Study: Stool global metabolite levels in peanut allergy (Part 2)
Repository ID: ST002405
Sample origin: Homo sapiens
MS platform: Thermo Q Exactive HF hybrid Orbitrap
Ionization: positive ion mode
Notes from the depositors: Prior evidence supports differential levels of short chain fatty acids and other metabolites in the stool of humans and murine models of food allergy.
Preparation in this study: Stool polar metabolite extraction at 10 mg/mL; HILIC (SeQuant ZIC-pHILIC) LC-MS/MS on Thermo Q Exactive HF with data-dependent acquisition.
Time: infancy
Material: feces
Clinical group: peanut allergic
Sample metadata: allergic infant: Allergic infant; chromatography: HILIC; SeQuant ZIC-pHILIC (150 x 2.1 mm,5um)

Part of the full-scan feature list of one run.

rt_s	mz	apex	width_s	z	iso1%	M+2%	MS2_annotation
578	123.044	8.9e5	14	-	-	-
579	192.109	5.8e6	13	-	-	-
579	202.083	5.5e6	11	1	3	-
579	160.097	1.3e6	31	-	-	-
581	177.087	1.6e6	16	1	3	-
581	124.040	1.2e6	12	-	-	-
583	256.082	9.3e6	12	1	3	1
583	248.125	1.3e6	13	1	6	-
583	114.092	1.0e6	18	-	-	-
584	274.092	1.3e7	12	1	3	1	C11H16NO7+
584	173.092	1.0e7	14	1	4	-
584	222.098	3.2e6	12	1	4	-
584	207.098	1.1e6	18	1	8	-
586	212.095	1.4e7	20	-	-	-	C7H18NO4S+
586	229.155	7.7e6	11	1	4	-	C11H21N2O3+
586	220.118	2.0e6	12	1	6	-
586	235.181	1.4e6	50	-	-	-	C14H23N2O+
587	204.087	2.8e7	14	1	3	-
587	169.036	2.0e6	11	-	-	-
589	168.052	4.0e6	12	-	-	-
589	314.109	1.4e6	30	1	9	11	C10H20NO10+
589	245.113	1.1e6	15	1	9	-
590	146.085	8.4e5	9	-	-	-
593	162.151	1.3e6	17	1	13	-
593	314.107	1.3e6	32	1	12	12	C10H20NO10+
593	245.114	1.1e6	11	1	12	-
593	180.069	8.2e5	15	-	-	-
596	162.113	4.1e8	15	1	8	-	C7H16NO3+
596	210.098	3.0e6	17	1	5	-
596	146.149	2.7e6	13	1	6	-
598	160.134	9.4e6	14	1	4	3
598	210.097	3.0e6	15	1	5	-
598	162.076	1.8e6	15	-	-	-
598	215.053	1.3e6	14	1	5	-
598	148.043	1.1e6	14	-	-	-
599	146.118	5.4e8	15	1	8	-
599	162.077	1.4e6	12	-	-	-
599	190.071	1.3e6	13	-	-	-
599	147.115	1.1e6	15	-	-	-
601	166.053	2.5e7	13	1	3	2
603	144.102	2.4e7	15	1	2	2
603	175.108	1.4e7	12	1	3	-
603	146.150	1.9e6	10	1	9	-
603	174.077	1.7e6	14	-	-	-
603	203.103	9.4e5	17	1	8	-
604	190.108	1.2e7	11	1	3	-
604	146.086	1.9e6	13	-	-	-
604	262.129	1.2e6	13	1	13	-	CAR 4:1;O2, C11H19NO6 [M+H]+
606	274.188	8.4e6	11	1	4	-
607	262.128	1.3e6	13	1	12	-	CAR 4:1;O2, C11H19NO6 [M+H]+
607	118.087	1.3e6	22	-	-	-
609	134.081	6.4e7	19	1	5	-
609	206.103	1.0e7	12	1	2	-
609	192.087	1.2e6	12	1	7	-
610	282.119	1.7e7	18	1	4	1
612	148.097	3.7e7	14	1	5	-
612	204.087	1.3e7	16	-	-	-
612	130.087	2.2e6	13	1	3	-
613	104.071	2.4e7	16	1	2	-
613	140.035	3.8e6	16	1	3	-
615	395.165	1.8e6	12	1	12	-
615	135.102	1.1e6	52	1	6	-
617	395.167	1.6e6	12	1	14	-
617	605.181	9.7e5	12	1	15	-	C22H34N2NaO16+
618	314.085	1.4e7	13	1	4	1	C11H17NNaO8+
618	246.182	1.6e6	15	1	7	-
620	274.092	1.2e8	17	1	12	1
620	292.103	1.0e8	18	1	12	1
620	309.130	4.9e7	13	-	-	-
620	272.135	9.2e6	13	1	4	-
620	265.104	4.1e6	13	1	4	-	C9H17N2O7+
620	256.082	1.2e6	29	-	-	-	C11H14NO6+
620	189.124	9.8e5	21	-	-	-
620	316.125	9.8e5	18	1	11	-
622	255.108	8.4e5	17	1	11	-
627	247.129	5.1e6	18	1	4	-
627	295.114	1.9e6	20	-	-	-	C10H19N2O8+
627	310.212	9.5e5	8	1	14	-
628	310.114	3.1e8	16	1	13	2
628	327.140	4.4e6	12	1	5	-	C11H23N2O9+
628	318.130	2.4e6	13	1	8	2	C12H20N3O7+
628	619.219	1.6e6	13	1	24	-	C22H39N2O18+
630	287.124	2.9e6	12	1	7	-	C12H19N2O6+
630	636.249	8.7e5	15	1	27	-	C22H42N3O18+
632	90.056	1.1e7	17	1	2	-
632	176.092	1.9e6	18	1	6	-
632	619.222	1.3e6	10	1	31	-	C22H39N2O18+
632	310.213	1.1e6	10	1	12	-
632	258.110	1.0e6	15	-	-	-
634	332.095	1.3e7	20	1	5	-	N-acetylneuraminate, C11H19NO9 [M+Na]+
634	220.082	3.0e6	13	1	4	-	O-succinyl-homoserine, C8H13NO6 [M+H]+
634	641.202	1.0e6	20	1	22	-
635	235.181	2.9e6	41	1	9	-	C14H23N2O+
635	351.158	1.3e6	18	1	10	-
637	231.146	2.0e7	16	1	4	-	C9H19N4O3+
637	228.108	1.0e7	20	1	3	1
637	224.113	9.8e6	28	1	4	-
638	206.103	3.7e6	13	-	-	-
638	210.098	2.9e6	20	1	4	-
638	153.041	2.5e6	13	1	3	-
638	146.118	1.4e6	9	-	-	-
640	183.087	6.8e6	12	1	3	-
640	218.114	6.2e6	14	1	3	3
640	247.140	5.9e6	12	1	3	-	C9H19N4O4+
640	200.113	1.6e6	11	1	5	5	C6H14O6 [M+NH4]+
642	174.088	2.4e6	14	1	4	-
643	252.108	2.3e7	14	1	5	1	C9H18NO7+
643	203.139	1.4e7	29	1	5	-
643	240.087	1.0e7	11	1	4	-
643	234.098	6.5e6	13	1	3	-
643	229.119	1.1e6	28	1	7	-
644	205.069	7.9e6	12	1	3	-
644	233.064	1.8e6	11	1	3	-
644	207.098	1.7e6	13	-	-	-
647	233.114	6.8e6	13	1	3	-
647	162.077	8.9e5	32	-	-	-
649	180.087	3.3e6	21	-	-	-
651	236.113	3.6e6	12	1	4	-	C9H18NO6+
651	219.134	2.2e6	9	1	7	-
652	219.135	2.3e6	17	1	7	-
652	120.042	1.5e6	14	1	5	-
655	120.066	2.5e8	15	1	5	-
655	102.056	2.2e7	15	1	2	-
655	74.061	6.6e6	11	1	2	-
656	125.076	7.5e6	12	-	-	-
658	156.077	1.0e8	17	1	5	-
658	110.072	5.2e6	12	1	2	-
658	120.090	1.3e6	12	-	-	-
658	120.043	1.3e6	9	3	17	-
660	132.066	2.3e7	11	1	2	-
660	165.088	2.2e7	14	-	-	-
660	209.093	9.8e5	11	-	-	-
661	235.181	1.1e6	9	-	-	-
661	128.071	8.6e5	17	-	-	-
663	258.110	5.3e7	16	1	4	-
663	191.078	4.3e6	11	1	2	-	C5H11N4O4+
663	146.082	3.2e6	14	1	2	-
663	131.046	9.7e5	13	-	-	-
664	164.092	2.1e8	19	1	7	-
664	259.112	1.3e6	17	1	14	-
664	100.076	9.1e5	14	-	-	-
666	132.077	1.3e8	15	1	3	-
666	90.071	1.1e6	7	-	-	-
666	164.053	8.8e5	16	-	-	-
669	264.119	1.0e8	19	1	6	-	C9H18N3O6+
669	220.082	1.8e6	12	1	8	-	C8H14NO6+
669	90.041	1.3e6	4	-	-	-
669	131.082	9.0e5	20	-	-	-
672	90.056	2.9e8	18	1	0	-
672	295.114	1.1e8	19	1	7	1
672	277.103	3.5e6	19	1	8	2	C10H17N2O7+
674	91.059	1.2e7	16	1	1	-
674	94.063	2.8e6	14	-	-	-
675	129.066	1.8e7	14	1	2	-
676	90.040	1.9e6	7	1	5	-
676	259.093	1.7e6	17	1	11	-
676	90.071	1.6e6	8	1	5	-
676	229.129	9.7e5	13	1	10	-	C9H17N4O3+
678	217.130	5.3e6	10	1	3	-
678	317.096	3.9e6	19	-	-	-	C10H18N2NaO8+
678	229.130	1.0e6	17	1	10	-	C9H17N4O3+
679	116.071	1.6e6	8	-	-	-
685	190.071	6.8e6	21	1	2	-
685	268.103	1.1e6	17	-	-	-	C9H18NO8+
687	126.022	3.3e7	16	1	1	3
687	229.119	3.0e6	11	1	3	-
689	143.049	1.8e6	10	-	-	-
689	121.069	9.4e5	11	1	9	-
689	148.004	9.1e5	13	-	-	-
690	189.124	1.3e7	14	1	3	-
690	147.077	5.0e6	12	1	2	-
690	146.093	8.5e5	12	1	5	-
690	148.004	8.4e5	14	-	-	-
695	225.124	2.1e7	14	1	7	-
696	342.140	3.6e6	10	1	6	-	C12H24NO10+
696	552.191	3.1e6	16	1	13	2
696	235.181	2.3e6	24	-	-	-	C14H23N2O+
698	204.087	3.2e6	16	1	3	-
698	222.098	1.8e6	12	-	-	-
699	175.072	6.2e6	10	1	2	-
700	175.108	4.1e6	9	1	3	-
700	530.209	2.8e6	20	-	-	-
700	154.075	2.6e6	9	-	-	-
700	130.050	2.4e6	12	1	2	-
700	102.056	8.4e5	14	-	-	-
702	148.061	4.9e7	14	1	3	-
702	84.045	1.3e6	13	-	-	-
705	264.119	1.0e8	14	1	5	-
705	176.103	1.1e6	10	1	4	-
705	176.056	8.2e5	13	-	-	-
707	104.090	2.5e6	10	-	-	-
709	104.052	3.6e6	11	1	6	-
710	118.063	2.4e6	14	-	-	-
712	104.052	4.4e6	5	1	5	-
712	118.109	1.4e6	8	-	-	-
712	68.050	9.5e5	19	-	-	-
712	434.191	8.8e5	29	1	34	-
713	128.071	1.1e6	11	-	-	-
715	104.071	7.3e8	21	1	6	-
715	87.045	1.0e8	19	1	3	-
